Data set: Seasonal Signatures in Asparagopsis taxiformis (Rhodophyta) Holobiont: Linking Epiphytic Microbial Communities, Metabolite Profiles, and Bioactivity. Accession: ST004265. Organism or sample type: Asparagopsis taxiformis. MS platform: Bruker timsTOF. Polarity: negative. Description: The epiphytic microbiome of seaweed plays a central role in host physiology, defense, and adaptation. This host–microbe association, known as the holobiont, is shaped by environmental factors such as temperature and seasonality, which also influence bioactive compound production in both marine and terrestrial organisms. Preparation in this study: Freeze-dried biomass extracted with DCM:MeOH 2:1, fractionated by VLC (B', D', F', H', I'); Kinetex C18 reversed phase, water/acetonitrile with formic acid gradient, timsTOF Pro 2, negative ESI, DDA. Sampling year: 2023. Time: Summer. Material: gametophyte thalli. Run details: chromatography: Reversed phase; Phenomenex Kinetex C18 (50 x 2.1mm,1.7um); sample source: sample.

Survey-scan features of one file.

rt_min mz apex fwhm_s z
0.46 182.8250 2.5e5 9 -
0.46 180.8271 1.3e5 9 -
0.46 184.8229 1.2e5 9 -
0.46 172.9414 6.3e4 7 -
0.46 286.7312 4.8e4 5 -
0.46 284.7333 4.8e4 5 -
0.46 174.9385 3.7e4 7 -
0.46 199.9929 2.4e4 7 -
0.46 201.9909 2.3e4 7 -
0.46 160.8430 1.2e4 7 -
0.46 176.9355 8.0e3 5 -
0.46 162.8406 7.2e3 7 -
0.46 198.8868 6.7e3 9 -
0.46 158.8450 6.1e3 5 -
0.46 200.8661 5.7e3 9 -
0.46 198.8686 5.6e3 9 -
0.50 141.0169 8.4e4 7 -
0.50 230.8113 7.7e4 9 -
0.50 228.8134 7.5e4 10 -
0.50 138.8752 5.4e4 7 -
0.50 154.9309 4.8e4 9 -
0.50 136.8776 4.0e4 7 -
0.50 247.9792 3.7e4 10 -
0.50 156.9280 3.5e4 7 -
0.50 258.8369 3.4e4 6 -
0.50 160.9220 2.6e4 7 -
0.50 162.9199 2.4e4 7 -
0.50 256.8395 2.3e4 6 -
0.50 304.8253 1.4e4 7 -
0.50 129.0557 1.2e4 7 -
0.50 346.7367 1.2e4 7 -
0.50 348.7343 1.2e4 7 -
0.50 302.7873 1.1e4 7 -
0.50 211.8827 1.0e4 6 -
0.50 306.8227 8.1e3 7 -
0.50 304.7844 8.0e3 6 -
0.50 253.0931 7.7e3 10 -
0.50 178.8696 5.8e3 6 -
0.50 158.9250 5.0e3 9 -
0.50 196.8890 4.8e3 9 -
0.50 186.8606 4.2e3 7 -
0.50 127.0012 4.0e3 9 -
0.50 176.8721 3.8e3 7 -
0.53 126.9050 1.6e6 11 -
0.53 172.8431 8.8e5 7 1
0.53 170.8451 4.6e5 7 -
0.53 216.8330 1.6e5 7 -
0.53 218.8311 1.2e5 7 -
0.53 214.8351 8.2e4 7 -
0.53 181.0540 5.8e4 7 -
0.53 179.0385 5.5e4 7 -
0.53 380.7141 5.1e4 17 -
0.53 220.8294 3.6e4 7 -
0.53 128.8934 3.5e4 7 -
0.53 118.9115 1.6e4 8 -
0.53 120.9094 1.3e4 8 -
0.53 184.8637 1.1e4 8 -
0.53 197.0490 1.0e4 7 -
0.53 142.9172 9.4e3 11 -
0.53 140.9193 9.1e3 10 -
0.53 222.8183 5.9e3 7 -
0.53 244.8277 5.8e3 7 -
0.53 118.9421 3.4e3 7 -
0.56 166.8976 8.6e3 10 -
0.58 188.9055 2.0e4 28 -
0.58 200.8381 3.4e3 15 -
0.69 226.8304 1.8e4 28 -
0.71 276.7994 1.2e5 31 -
0.75 168.9465 4.6e4 16 1
0.75 444.6433 3.4e3 33 -
0.75 438.6497 2.9e3 11 -
0.77 436.6489 3.0e3 14 -
0.81 214.8938 1.1e4 17 -
0.82 212.8960 8.3e3 18 -
0.89 256.8456 6.9e3 27 -
0.91 258.8435 1.3e4 35 -
1.20 201.0256 4.0e3 88 -
1.78 217.0032 9.2e3 163 -
1.94 141.0169 6.5e3 260 -
4.12 194.9060 5.4e3 324 -
4.12 288.8872 3.2e3 236 -
4.29 420.1870 3.0e3 8 -
4.51 394.8510 5.3e3 125 -
4.55 282.7756 3.2e3 20 -
4.56 328.8799 5.1e3 238 -
4.58 222.9151 5.7e3 315 -
4.58 284.7732 2.9e3 24 -
4.79 242.1762 5.0e3 9 -
4.86 253.1448 5.6e3 11 -
4.86 209.1550 5.2e3 9 -
5.00 326.7253 4.2e3 24 -
5.02 328.7232 4.8e3 23 -
5.04 154.1237 3.3e3 10 -
5.04 533.2245 3.1e3 6 -
5.06 181.1346 2.2e5 10 1
5.18 335.0516 8.6e3 8 -
5.18 379.0411 7.4e3 8 -
5.28 239.0778 2.4e4 31 -
5.30 221.0671 4.1e3 28 -
5.32 162.8409 5.4e3 42 -
5.34 160.8430 1.1e4 41 -
5.34 261.0598 5.3e3 26 -
5.34 240.0788 4.3e3 31 -
5.36 372.6727 1.2e4 36 -
5.36 158.8450 5.7e3 41 -
5.36 301.0521 3.2e3 24 -
5.38 370.6746 8.3e3 35 -
5.42 418.1996 1.4e5 9 1
5.42 440.1813 8.9e3 9 1
5.42 374.6705 8.2e3 33 -
5.42 480.1742 4.0e3 8 -
5.44 157.1234 1.9e4 9 1
5.48 293.1760 1.2e5 8 1
5.48 236.1055 4.1e4 7 1
5.48 221.1545 2.6e4 7 1
5.48 220.1468 1.2e4 8 -
5.48 315.1580 8.2e3 8 -
5.48 355.1509 4.2e3 5 -
5.48 461.1150 3.2e3 7 -
5.51 164.0716 7.2e3 9 -
5.55 277.1809 2.8e4 8 1
5.55 309.1709 8.5e3 14 1
5.56 299.1632 3.2e3 7 -
5.70 195.1390 6.7e3 7 -
5.70 239.1289 5.2e3 8 -
5.77 144.9755 5.4e3 63 -
5.81 431.0474 4.9e3 7 -
5.81 267.1604 4.8e3 7 -
5.98 122.9676 8.8e3 206 -
6.00 400.8681 1.3e4 69 -
6.00 100.9857 5.4e3 70 -
6.02 195.1390 3.7e4 8 1
6.02 239.1290 1.1e4 8 -
6.04 171.1391 8.3e3 9 -
6.04 255.1605 5.0e3 10 -
6.06 447.1348 3.9e3 6 -
6.07 445.2957 3.0e3 8 -
6.09 227.1288 5.8e3 7 -
6.11 209.1549 4.4e3 9 -
6.11 218.9313 3.4e3 8 -
6.13 211.1704 5.0e3 7 -
6.15 277.1812 3.8e5 7 1
6.15 299.1629 4.7e3 7 -
6.19 140.9782 4.0e3 182 -
6.22 206.1553 5.3e3 6 -
6.24 310.8778 3.6e3 170 -
6.26 313.1578 2.3e4 11 1
6.28 235.1216 3.3e4 6 1
6.28 221.1547 2.0e4 7 1
6.28 292.1922 1.5e4 6 1
6.28 440.8604 6.3e3 69 -
6.28 352.2133 3.5e3 6 -
6.28 227.1653 3.1e3 5 -
6.34 223.0285 1.6e4 7 1
6.34 239.0600 6.2e3 6 -
6.38 315.2543 5.9e3 13 1
6.41 188.9394 2.7e4 218 -
6.41 228.9319 1.8e4 206 -
6.43 294.9040 1.3e4 184 -
6.43 416.8420 3.5e3 69 -
6.45 334.8965 1.6e4 135 -
6.45 244.9060 3.5e3 188 -
6.47 223.1340 2.1e4 5 1
6.47 206.9500 1.2e4 205 -
6.47 204.9133 4.6e3 160 -
6.48 350.8704 3.9e3 152 -
6.48 506.8322 3.9e3 69 -
6.52 312.9143 7.8e3 140 -
6.54 185.1547 3.3e3 7 -
6.59 138.9402 9.3e3 7 -
6.59 140.9380 8.6e3 7 -
6.59 124.9244 8.5e3 6 -
6.61 126.9222 7.9e3 6 -
6.61 446.7094 3.8e3 6 -
6.63 421.1419 4.0e3 10 -
6.65 445.1864 4.6e4 7 1
6.65 771.3379 1.6e4 7 1
6.65 265.1083 1.5e4 9 1
6.65 145.0506 9.7e3 8 -
6.65 425.1575 7.3e3 7 -
6.65 385.1656 5.7e3 16 1
6.65 371.0721 4.7e3 7 -
6.65 115.0400 3.5e3 8 -
6.65 350.2336 3.3e3 9 -
6.69 265.1482 1.4e4 7 -
6.71 297.1533 6.3e3 11 1
6.76 291.1999 1.2e4 11 1
6.81 211.1341 9.5e4 7 1
6.81 167.1442 2.8e4 7 1
6.81 154.0636 1.7e4 7 -
6.81 750.9053 3.2e3 19 -
6.83 255.1969 1.5e4 8 1
6.83 395.2440 1.2e4 6 -
6.87 594.9645 5.1e3 6 -
6.91 311.1689 3.2e4 9 1
6.95 162.9600 3.8e3 187 -
6.97 309.1744 8.0e3 6 -
6.99 385.1785 2.2e4 7 1
6.99 445.1994 9.8e3 7 1
6.99 421.1555 7.8e3 7 -
